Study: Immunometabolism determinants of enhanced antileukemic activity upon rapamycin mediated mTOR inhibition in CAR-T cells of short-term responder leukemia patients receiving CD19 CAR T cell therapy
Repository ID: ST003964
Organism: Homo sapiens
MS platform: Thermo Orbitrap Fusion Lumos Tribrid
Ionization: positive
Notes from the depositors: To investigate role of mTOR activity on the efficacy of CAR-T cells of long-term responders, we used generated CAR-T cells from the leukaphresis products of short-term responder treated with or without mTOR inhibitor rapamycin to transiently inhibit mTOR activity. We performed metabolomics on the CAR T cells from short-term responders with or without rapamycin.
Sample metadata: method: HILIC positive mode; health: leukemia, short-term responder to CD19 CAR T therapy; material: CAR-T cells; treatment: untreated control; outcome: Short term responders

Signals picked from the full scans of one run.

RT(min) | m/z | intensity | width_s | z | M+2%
7.05 | 127.0866 | 5.7e5 | 14 | - | -
7.05 | 144.9894 | 2.7e5 | 3 | - | -
7.05 | 90.0913 | 2.3e5 | 21 | - | -
7.05 | 268.9984 | 1.6e5 | 4 | - | -
7.06 | 106.0651 | 1.9e5 | 7 | - | -
7.06 | 75.0552 | 1.9e5 | 9 | - | -
7.07 | 88.0757 | 9.3e5 | 8 | - | -
7.07 | 182.1652 | 4.4e5 | 21 | - | -
7.07 | 170.1288 | 4.2e5 | 8 | - | -
7.07 | 332.3313 | 3.8e5 | 105 | - | -
7.07 | 74.0984 | 2.2e5 | 10 | - | -
7.07 | 197.1649 | 1.7e5 | 20 | - | -
7.08 | 86.0964 | 8.8e5 | 3 | - | -
7.08 | 102.1317 | 4.3e5 | 18 | - | -
7.08 | 675.5433 | 3.5e5 | 34 | - | -
7.08 | 72.0807 | 1.2e5 | 60 | - | -
7.09 | 546.4881 | 1.6e5 | 9 | - | -
7.09 | 126.0549 | 1.2e5 | 12 | - | -
7.10 | 81.0447 | 7.8e5 | 5 | - | -
7.10 | 102.1312 | 5.7e5 | 19 | - | -
7.10 | 229.0199 | 1.3e5 | 25 | - | -
7.11 | 156.1131 | 7.1e5 | 54 | - | -
7.12 | 257.3034 | 1.2e5 | 33 | - | -
7.13 | 81.0447 | 7.9e5 | 17 | - | -
7.13 | 140.0018 | 7.0e5 | 5 | - | -
7.13 | 139.1229 | 6.3e5 | 2 | - | -
7.14 | 88.0505 | 1.1e6 | 11 | - | -
7.14 | 111.0553 | 5.9e5 | 5 | - | -
7.14 | 164.0567 | 1.7e5 | 35 | - | -
7.16 | 136.0950 | 1.1e6 | 6 | - | -
7.16 | 232.9983 | 3.6e5 | 31 | - | -
7.17 | 124.0869 | 1.4e6 | 8 | - | -
7.18 | 676.5465 | 1.7e5 | 27 | - | -
7.18 | 525.3742 | 1.7e5 | 50 | - | -
7.21 | 236.1759 | 1.2e5 | 30 | - | -
7.22 | 136.0950 | 1.3e6 | 8 | 1 | -
7.23 | 86.0964 | 1.1e6 | 9 | - | -
7.23 | 86.0600 | 5.4e5 | 5 | - | -
7.23 | 203.2199 | 1.5e5 | 34 | - | -
7.24 | 725.5571 | 1.2e5 | 24 | - | -
7.25 | 122.0812 | 2.9e5 | 69 | - | -
7.26 | 127.0866 | 2.7e5 | 9 | - | -
7.26 | 689.5591 | 1.9e5 | 11 | - | -
7.26 | 197.0008 | 1.2e5 | 29 | - | -
7.26 | 119.1260 | 5.1e5 | 16 | - | -
7.26 | 701.5588 | 2.7e5 | 38 | - | -
7.26 | 204.0197 | 1.3e5 | 9 | - | -
7.27 | 183.0615 | 1.5e5 | 24 | - | -
7.28 | 360.3625 | 2.4e5 | 24 | - | -
7.29 | 721.5063 | 5.9e5 | 92 | - | -
7.29 | 304.3001 | 1.3e5 | 17 | - | -
7.30 | 88.0505 | 7.1e5 | 2 | - | -
7.30 | 86.0600 | 4.7e5 | 3 | - | -
7.32 | 443.3051 | 1.3e5 | 25 | - | -
7.33 | 162.9689 | 3.1e5 | 39 | - | -
7.34 | 88.0505 | 7.6e5 | 5 | - | -
7.34 | 165.9653 | 3.9e5 | 31 | - | -
7.34 | 95.0603 | 3.6e5 | 7 | - | -
7.35 | 119.1260 | 7.2e5 | 10 | - | -
7.35 | 204.9949 | 6.0e5 | 31 | - | -
7.35 | 524.3709 | 4.9e5 | 52 | - | -
7.35 | 159.9700 | 2.4e5 | 38 | - | -
7.35 | 164.9671 | 1.4e5 | 40 | - | -
7.36 | 125.1073 | 1.4e6 | 6 | - | -
7.36 | 202.9942 | 2.5e5 | 40 | - | -
7.36 | 312.3627 | 1.2e5 | 69 | - | -
7.37 | 100.1121 | 3.0e5 | 89 | - | -
7.37 | 284.3313 | 1.4e5 | 63 | - | -
7.38 | 175.9853 | 1.8e5 | 33 | - | -
7.38 | 235.2382 | 1.6e5 | 32 | - | -
7.38 | 178.2871 | 1.3e5 | 3 | - | -
7.39 | 206.9919 | 3.4e5 | 30 | - | -
7.39 | 202.0003 | 2.1e5 | 17 | - | -
7.40 | 141.9834 | 3.1e5 | 40 | - | -
7.40 | 167.9641 | 2.7e5 | 32 | - | -
7.40 | 208.9907 | 2.4e5 | 29 | - | -
7.40 | 123.0804 | 2.4e5 | 28 | - | -
7.40 | 241.0967 | 2.2e5 | 33 | - | -
7.40 | 154.9774 | 1.3e5 | 33 | - | -
7.42 | 163.9684 | 6.8e5 | 33 | - | -
7.42 | 203.9955 | 2.1e5 | 41 | - | -
7.43 | 203.9711 | 1.5e5 | 36 | - | -
7.44 | 139.9879 | 8.3e5 | 41 | - | -
7.44 | 214.9876 | 4.7e5 | 35 | - | -
7.44 | 199.9989 | 2.0e5 | 22 | - | -
7.44 | 196.0040 | 1.2e5 | 32 | - | -
7.44 | 180.1092 | 1.2e5 | 37 | - | -
7.45 | 125.1073 | 1.2e6 | 7 | - | -
7.45 | 202.0135 | 1.4e5 | 9 | - | -
7.46 | 81.0447 | 8.0e5 | 5 | - | -
7.46 | 157.9746 | 6.3e5 | 42 | - | -
7.46 | 139.1230 | 5.2e5 | 9 | 1 | -
7.46 | 256.3000 | 4.3e5 | 81 | - | -
7.46 | 201.9757 | 3.9e5 | 37 | - | -
7.46 | 200.0046 | 3.3e5 | 31 | - | -
7.46 | 102.1316 | 2.0e5 | 14 | - | -
7.46 | 522.3552 | 1.8e5 | 35 | - | -
7.47 | 291.1077 | 2.5e5 | 30 | - | -
7.47 | 197.0332 | 1.9e5 | 31 | - | -
7.48 | 165.0509 | 5.8e5 | 41 | - | -
7.49 | 155.9742 | 1.3e5 | 30 | - | -
7.50 | 240.0469 | 1.9e5 | 31 | - | -
7.50 | 293.1032 | 1.3e5 | 24 | - | -
7.51 | 95.0603 | 3.8e5 | 8 | - | -
7.51 | 158.0125 | 3.6e5 | 55 | - | -
7.51 | 156.0066 | 3.5e5 | 31 | - | -
7.52 | 92.0369 | 3.5e5 | 6 | - | -
7.52 | 200.0230 | 3.1e5 | 81 | - | -
7.52 | 241.7055 | 2.4e5 | 9 | - | -
7.52 | 102.1313 | 1.5e5 | 12 | - | -
7.53 | 214.0597 | 2.5e5 | 34 | - | -
7.54 | 216.0278 | 6.2e5 | 54 | - | -
7.54 | 173.0332 | 5.1e5 | 34 | - | -
7.54 | 481.3998 | 3.4e5 | 19 | - | -
7.55 | 103.1310 | 8.7e5 | 13 | - | -
7.55 | 241.2038 | 6.6e5 | 21 | - | -
7.55 | 184.0030 | 4.0e5 | 42 | - | -
7.55 | 175.0012 | 3.0e5 | 49 | - | -
7.55 | 158.0020 | 1.4e5 | 33 | - | -
7.56 | 759.5640 | 2.6e5 | 10 | 1 | -
7.57 | 238.0487 | 3.9e5 | 36 | - | -
7.58 | 119.1260 | 6.5e5 | 12 | - | -
7.58 | 457.3044 | 1.5e5 | 33 | - | -
7.60 | 175.0287 | 2.0e5 | 31 | - | -
7.61 | 237.0474 | 2.0e5 | 32 | - | -
7.65 | 139.1230 | 5.0e5 | 11 | - | -
7.65 | 157.1699 | 2.7e5 | 83 | - | -
7.65 | 218.0233 | 2.4e5 | 52 | - | -
7.66 | 119.1260 | 5.7e5 | 12 | - | -
7.66 | 496.3397 | 4.6e5 | 36 | 1 | -
7.66 | 92.0369 | 3.3e5 | 8 | - | -
7.66 | 154.0050 | 1.4e5 | 48 | - | -
7.68 | 182.0318 | 1.7e5 | 44 | - | -
7.71 | 95.0604 | 4.3e5 | 18 | - | -
7.73 | 92.0369 | 3.4e5 | 17 | - | -
7.74 | 97.0760 | 3.0e5 | 10 | - | -
7.75 | 162.0087 | 1.1e6 | 40 | - | -
7.75 | 277.1911 | 3.7e5 | 51 | - | -
7.75 | 268.9983 | 1.2e5 | 7 | - | -
7.75 | 577.5187 | 1.2e5 | 8 | - | -
7.76 | 124.0869 | 6.3e5 | 11 | - | -
7.79 | 722.5096 | 3.2e5 | 87 | - | -
7.80 | 122.0964 | 4.3e5 | 9 | - | -
7.80 | 94.1356 | 2.9e5 | 8 | - | -
7.82 | 164.0069 | 5.2e5 | 70 | - | -
7.82 | 817.7067 | 1.3e5 | 6 | - | -
7.85 | 139.1230 | 4.2e5 | 10 | - | -
7.85 | 816.7019 | 3.6e5 | 9 | - | -
7.88 | 400.3423 | 1.6e5 | 5 | 1 | -
7.89 | 504.0409 | 1.6e5 | 51 | - | -
7.91 | 81.0447 | 7.8e5 | 34 | 1 | -
7.91 | 119.1259 | 4.8e5 | 5 | - | -
7.91 | 487.0141 | 1.5e5 | 45 | - | -
7.93 | 162.0087 | 1.2e6 | 37 | - | -
7.94 | 125.1073 | 7.6e5 | 5 | - | -
7.94 | 95.0603 | 3.8e5 | 4 | - | -
7.94 | 120.0807 | 3.6e5 | 16 | - | -
7.94 | 75.0997 | 3.2e5 | 12 | - | -
7.94 | 733.6209 | 1.4e5 | 6 | 1 | -
7.96 | 426.3197 | 1.3e5 | 4 | 2 | -
7.97 | 811.6680 | 7.6e5 | 5 | 1 | -
7.97 | 94.1356 | 3.8e5 | 8 | - | -
7.97 | 871.7369 | 1.7e5 | 4 | 1 | 20
7.97 | 123.0803 | 1.5e5 | 9 | - | -
7.97 | 835.6655 | 1.3e5 | 8 | - | -
7.98 | 799.6684 | 3.8e5 | 4 | 1 | -
7.98 | 90.4091 | 1.2e5 | 4 | - | -
7.99 | 787.6674 | 6.3e5 | 4 | 1 | 12
7.99 | 785.6524 | 5.2e5 | 4 | 1 | -
7.99 | 92.0369 | 3.6e5 | 9 | - | -
7.99 | 473.2645 | 2.1e5 | 73 | - | -
7.99 | 520.5087 | 1.7e5 | 5 | - | -
7.99 | 763.6425 | 1.4e5 | 3 | 1 | -
7.99 | 727.5715 | 1.3e5 | 5 | 1 | -
8.00 | 122.0964 | 3.5e5 | 5 | - | -
8.00 | 759.6364 | 2.4e5 | 4 | 1 | -
8.01 | 124.0869 | 5.5e5 | 12 | - | -
8.01 | 677.5587 | 3.5e5 | 3 | 1 | -
8.01 | 862.6239 | 2.2e5 | 5 | 1 | -
8.01 | 196.1808 | 1.5e5 | 33 | - | -
8.03 | 731.6055 | 1.1e6 | 3 | 1 | -
8.03 | 139.1230 | 4.1e5 | 39 | - | -
8.03 | 729.5903 | 3.3e5 | 4 | 1 | -
8.04 | 717.5902 | 6.1e5 | 4 | 1 | -
8.04 | 97.0760 | 3.0e5 | 42 | - | -
8.04 | 286.0730 | 2.4e5 | 9 | - | -
8.04 | 178.2873 | 1.4e5 | 5 | - | -
8.05 | 95.0603 | 4.0e5 | 8 | - | -
8.06 | 78.1747 | 1.2e6 | 3 | - | -
8.06 | 761.6276 | 1.0e6 | 3 | 1 | -
8.06 | 94.1356 | 6.6e5 | 7 | - | -
8.06 | 78.2862 | 5.0e5 | 3 | - | -
8.06 | 78.1762 | 4.9e5 | 4 | - | -
8.06 | 75.0997 | 3.0e5 | 3 | - | -
8.06 | 98.9842 | 2.9e5 | 3 | - | -
8.06 | 78.2877 | 1.9e5 | 3 | - | -
8.06 | 436.3550 | 1.3e5 | 3 | - | -
8.07 | 725.5563 | 6.5e5 | 5 | 1 | -
8.07 | 371.2645 | 3.8e5 | 4 | 2 | -
8.07 | 508.3760 | 2.5e5 | 4 | - | -
8.07 | 343.2955 | 1.9e5 | 13 | - | -
8.07 | 434.3396 | 1.8e5 | 4 | - | -
8.07 | 124.9998 | 1.6e5 | 4 | - | -
8.07 | 371.3268 | 1.3e5 | 9 | - | -
8.08 | 689.5590 | 1.1e6 | 4 | 1 | 13
8.08 | 130.1590 | 9.2e5 | 14 | - | -
8.08 | 125.1073 | 7.4e5 | 4 | - | -
8.08 | 301.0085 | 3.2e5 | 47 | - | -
8.08 | 123.0804 | 1.3e5 | 11 | - | -
8.09 | 299.0104 | 3.6e5 | 43 | - | -
8.09 | 238.0976 | 1.6e5 | 17 | - | -
8.11 | 180.0387 | 1.8e5 | 52 | - | -
8.11 | 120.9818 | 1.3e5 | 51 | - | -
8.12 | 134.1176 | 1.5e5 | 26 | - | -
8.13 | 112.0505 | 4.5e5 | 3 | - | -
8.14 | 480.3448 | 1.6e5 | 7 | 1 | -
8.15 | 115.1230 | 3.0e5 | 34 | - | -
8.16 | 81.0447 | 7.4e5 | 8 | - | -
8.17 | 119.1260 | 5.7e5 | 20 | - | -
8.18 | 494.3605 | 1.8e5 | 5 | 1 | -
8.19 | 112.0505 | 6.8e5 | 6 | - | -
8.20 | 286.1512 | 5.0e5 | 8 | 1 | -
8.20 | 101.1073 | 3.9e5 | 7 | - | -
8.20 | 75.0997 | 2.9e5 | 9 | - | -
8.20 | 269.9662 | 2.3e5 | 24 | - | -
8.20 | 250.0857 | 1.3e5 | 72 | - | -
8.21 | 124.0869 | 5.0e5 | 3 | - | -
8.22 | 158.0125 | 2.7e5 | 29 | - | -
8.23 | 125.1073 | 6.5e5 | 21 | - | -
8.23 | 95.0603 | 3.6e5 | 4 | - | -
8.23 | 261.0779 | 2.3e5 | 32 | - | -
8.24 | 178.1227 | 1.3e5 | 53 | - | -
8.25 | 550.3869 | 1.2e5 | 4 | 1 | -
8.26 | 115.1230 | 2.3e5 | 13 | - | -
8.27 | 243.1123 | 4.8e5 | 9 | - | -
8.27 | 546.3535 | 1.4e5 | 4 | 1 | -
8.28 | 119.1260 | 5.0e5 | 12 | - | -
8.28 | 75.0997 | 3.1e5 | 5 | - | -
8.28 | 234.1966 | 1.6e5 | 37 | - | -
8.29 | 522.3552 | 9.9e5 | 4 | 1 | -
8.30 | 510.3553 | 1.8e5 | 4 | 1 | -
8.31 | 95.0603 | 3.6e5 | 5 | - | -
8.32 | 182.1652 | 3.5e5 | 9 | - | -
8.32 | 466.3290 | 2.1e5 | 5 | 1 | -
8.33 | 130.1590 | 5.6e5 | 4 | - | -
8.33 | 510.3915 | 1.8e5 | 4 | 1 | -
8.35 | 494.3238 | 1.3e5 | 4 | - | -
8.35 | 300.2781 | 1.2e5 | 5 | - | -
8.36 | 241.2038 | 5.0e5 | 14 | 2 | -
8.36 | 247.1667 | 3.8e5 | 35 | - | -
8.36 | 481.3998 | 3.8e5 | 13 | 1 | 12
8.36 | 92.0369 | 2.9e5 | 17 | - | -
8.37 | 101.1073 | 3.8e5 | 17 | - | -
8.37 | 152.0473 | 1.7e5 | 55 | - | -
8.38 | 482.3603 | 4.1e5 | 4 | 1 | -
8.38 | 322.1544 | 2.2e5 | 12 | - | -
8.38 | 438.2979 | 1.9e5 | 5 | 1 | -
8.38 | 788.5425 | 1.7e5 | 14 | 1 | -
8.38 | 502.2925 | 1.2e5 | 5 | 1 | -
8.39 | 81.0447 | 6.9e5 | 2 | - | -
8.39 | 95.0603 | 3.3e5 | 5 | - | -
8.39 | 267.9680 | 2.8e5 | 22 | - | -
8.40 | 236.1759 | 1.5e5 | 6 | - | -
8.40 | 762.5266 | 1.2e5 | 10 | 1 | -
8.41 | 264.1013 | 3.4e5 | 12 | 1 | -
8.43 | 237.0905 | 1.7e5 | 9 | - | -
8.44 | 101.0709 | 1.8e5 | 57 | - | -
8.48 | 482.3240 | 2.9e5 | 5 | 1 | -
8.48 | 836.5422 | 2.3e5 | 5 | 1 | -
8.48 | 651.5344 | 1.7e5 | 6 | 1 | -
8.49 | 655.5655 | 3.5e5 | 5 | 1 | -
8.49 | 653.5499 | 3.3e5 | 6 | 1 | -
8.49 | 657.5795 | 1.2e5 | 5 | - | -
8.50 | 625.5190 | 7.7e5 | 5 | 1 | -
8.50 | 887.5632 | 4.1e5 | 5 | 1 | -
8.50 | 95.0603 | 3.8e5 | 8 | - | -
8.50 | 73.0760 | 2.8e5 | 2 | - | -
8.50 | 838.5571 | 2.5e5 | 5 | 1 | -
8.50 | 341.3049 | 1.7e5 | 5 | - | -
8.50 | 840.5723 | 1.7e5 | 5 | 1 | -
8.51 | 814.5577 | 2.5e5 | 5 | 1 | -
8.52 | 778.5581 | 2.0e5 | 4 | 1 | -
8.52 | 812.5424 | 1.7e5 | 8 | 1 | -
8.52 | 286.0729 | 1.6e5 | 4 | - | -
8.52 | 309.1230 | 1.5e5 | 7 | - | -
8.53 | 170.1288 | 5.7e5 | 6 | 1 | -
8.53 | 788.5427 | 3.1e5 | 5 | 1 | -
8.53 | 816.5732 | 2.6e5 | 5 | 1 | -
8.53 | 74.0983 | 1.8e5 | 4 | - | -
8.53 | 327.1413 | 7.2e5 | 4 | 1 | -
8.53 | 86.0964 | 4.1e5 | 4 | - | -
8.53 | 599.5037 | 2.6e5 | 5 | 1 | -
8.53 | 106.0862 | 2.2e5 | 19 | - | -
8.55 | 269.0882 | 9.8e5 | 5 | 1 | -
8.55 | 81.0447 | 7.4e5 | 12 | - | -
8.55 | 265.1773 | 2.8e5 | 12 | - | -
8.55 | 601.5187 | 2.4e5 | 5 | 1 | -
8.56 | 603.5349 | 1.3e6 | 5 | 1 | -
8.56 | 790.5584 | 1.2e6 | 5 | 1 | 15
8.56 | 605.5501 | 1.0e6 | 5 | 1 | 10
8.56 | 291.0703 | 2.6e5 | 4 | - | -
8.56 | 880.5897 | 2.0e5 | 5 | 1 | -
8.56 | 575.5033 | 1.9e5 | 5 | 1 | -
8.56 | 267.2068 | 1.9e5 | 15 | - | -
8.56 | 392.2464 | 1.8e5 | 29 | - | -
8.56 | 123.0804 | 1.3e5 | 8 | - | -
8.56 | 129.1022 | 7.7e5 | 4 | 1 | -
8.56 | 117.1135 | 3.5e5 | 3 | - | -
8.56 | 251.0697 | 3.1e5 | 9 | - | -
8.56 | 762.5273 | 2.7e5 | 4 | 1 | -
8.56 | 377.1454 | 2.1e5 | 3 | - | -
8.56 | 153.0903 | 1.9e5 | 3 | - | -
8.56 | 87.0917 | 1.5e5 | 42 | - | -
8.57 | 124.0869 | 7.2e5 | 8 | 1 | -
8.57 | 577.5189 | 5.1e5 | 4 | 1 | 9
8.57 | 156.9840 | 3.6e5 | 3 | - | -
8.57 | 118.0863 | 1.9e5 | 33 | - | -
8.58 | 85.0760 | 9.7e5 | 3 | 1 | -
8.58 | 86.0964 | 5.3e5 | 3 | 1 | -
8.61 | 95.0603 | 3.1e5 | 3 | 1 | -
8.62 | 85.0760 | 4.4e5 | 3 | - | -
8.62 | 86.0964 | 3.6e5 | 5 | - | -
8.63 | 97.0760 | 1.6e5 | 13 | - | -
8.66 | 121.9661 | 3.0e5 | 4 | - | -
8.67 | 95.0603 | 2.5e5 | 11 | - | -
8.70 | 120.9821 | 2.8e5 | 4 | - | -
8.71 | 106.0862 | 4.1e5 | 3 | - | -
8.71 | 124.0869 | 3.6e5 | 5 | - | -
8.71 | 86.0964 | 2.5e5 | 4 | - | -
8.72 | 125.1073 | 3.1e5 | 8 | - | -
8.73 | 339.0486 | 2.5e5 | 12 | - | -
8.73 | 391.0535 | 2.1e5 | 9 | - | -
8.73 | 103.1310 | 1.6e5 | 10 | - | -
8.73 | 555.0555 | 1.5e5 | 15 | - | -
8.74 | 607.0606 | 1.4e5 | 9 | - | -
8.74 | 144.9754 | 1.3e5 | 4 | - | -
8.75 | 111.0552 | 1.7e5 | 6 | - | -
8.75 | 71.0370 | 1.2e5 | 11 | - | -
8.76 | 106.0862 | 4.1e5 | 3 | 1 | -
8.76 | 553.0586 | 3.8e5 | 12 | - | -
8.76 | 552.0601 | 3.8e5 | 11 | - | -
8.76 | 551.0617 | 2.4e5 | 14 | - | -
8.77 | 179.0406 | 1.3e6 | 9 | - | -
8.77 | 717.0605 | 1.2e6 | 9 | 1 | 42
8.77 | 709.0724 | 1.2e6 | 10 | 1 | -
8.77 | 285.0472 | 8.9e5 | 10 | - | -
8.77 | 338.0504 | 8.4e5 | 11 | - | -
8.77 | 340.0472 | 6.8e5 | 10 | - | -
8.77 | 283.0501 | 5.2e5 | 10 | - | -
8.77 | 336.0533 | 3.6e5 | 11 | - | -
8.77 | 707.0756 | 3.0e5 | 10 | - | -
8.77 | 554.0569 | 2.9e5 | 14 | - | -
8.77 | 499.0569 | 2.2e5 | 9 | - | -
8.77 | 365.5502 | 1.8e5 | 12 | - | -
8.77 | 550.0630 | 1.7e5 | 9 | - | -
8.77 | 605.0633 | 1.5e5 | 9 | 1 | -
8.77 | 418.5538 | 1.5e5 | 9 | - | -
8.78 | 177.0436 | 1.2e6 | 11 | - | -
8.78 | 287.0442 | 5.4e5 | 10 | - | -
8.78 | 181.0376 | 4.0e5 | 9 | - | -
8.78 | 446.0537 | 2.8e5 | 11 | 1 | 64
8.78 | 342.0443 | 2.5e5 | 10 | - | -
8.78 | 444.0567 | 2.4e5 | 11 | 1 | -
8.78 | 393.0506 | 2.1e5 | 11 | - | -
8.78 | 721.0546 | 1.9e5 | 8 | - | -
8.78 | 364.5518 | 1.7e5 | 10 | - | -
8.78 | 289.0413 | 1.6e5 | 10 | - | -
8.78 | 660.0635 | 1.6e5 | 9 | - | -
8.78 | 501.0539 | 1.6e5 | 11 | - | -
8.78 | 337.0518 | 1.5e5 | 9 | - | -
8.78 | 311.5489 | 1.4e5 | 7 | - | -
8.78 | 419.5523 | 1.3e5 | 11 | - | -
8.79 | 144.9872 | 3.1e5 | 9 | - | -
8.79 | 144.9900 | 2.7e5 | 2 | - | -
8.79 | 144.9889 | 2.6e5 | 15 | - | -
8.79 | 497.0599 | 1.7e5 | 10 | - | -
8.79 | 366.5488 | 1.6e5 | 11 | - | -
8.79 | 146.9872 | 1.2e5 | 17 | - | -
8.80 | 122.9803 | 2.8e5 | 8 | - | -
8.80 | 122.0964 | 2.4e5 | 5 | - | -
8.81 | 121.9661 | 1.0e6 | 11 | - | -
8.81 | 125.1073 | 4.4e5 | 3 | - | -
8.81 | 123.9643 | 4.3e5 | 7 | - | -
8.81 | 147.9773 | 1.2e5 | 15 | - | -
8.82 | 118.1226 | 5.1e5 | 2 | - | -
8.82 | 130.1590 | 2.9e5 | 9 | - | -
8.82 | 145.9791 | 2.2e5 | 17 | - | -
8.83 | 103.9553 | 9.4e5 | 15 | - | -
8.83 | 105.9535 | 4.0e5 | 21 | - | -
8.84 | 106.0862 | 1.1e6 | 5 | - | -
8.84 | 120.9821 | 6.1e5 | 9 | - | -
8.84 | 156.1131 | 2.6e5 | 5 | - | -
8.84 | 663.4532 | 1.9e5 | 50 | 1 | -
8.84 | 120.1019 | 1.6e5 | 12 | - | -
8.84 | 115.0866 | 1.4e5 | 7 | - | -
8.84 | 166.0862 | 1.2e5 | 5 | - | -
8.85 | 158.1539 | 9.5e5 | 5 | 1 | -
8.85 | 125.1073 | 7.5e5 | 8 | - | -
8.85 | 152.0706 | 7.0e5 | 4 | 1 | -
8.85 | 118.1226 | 5.8e5 | 3 | - | -
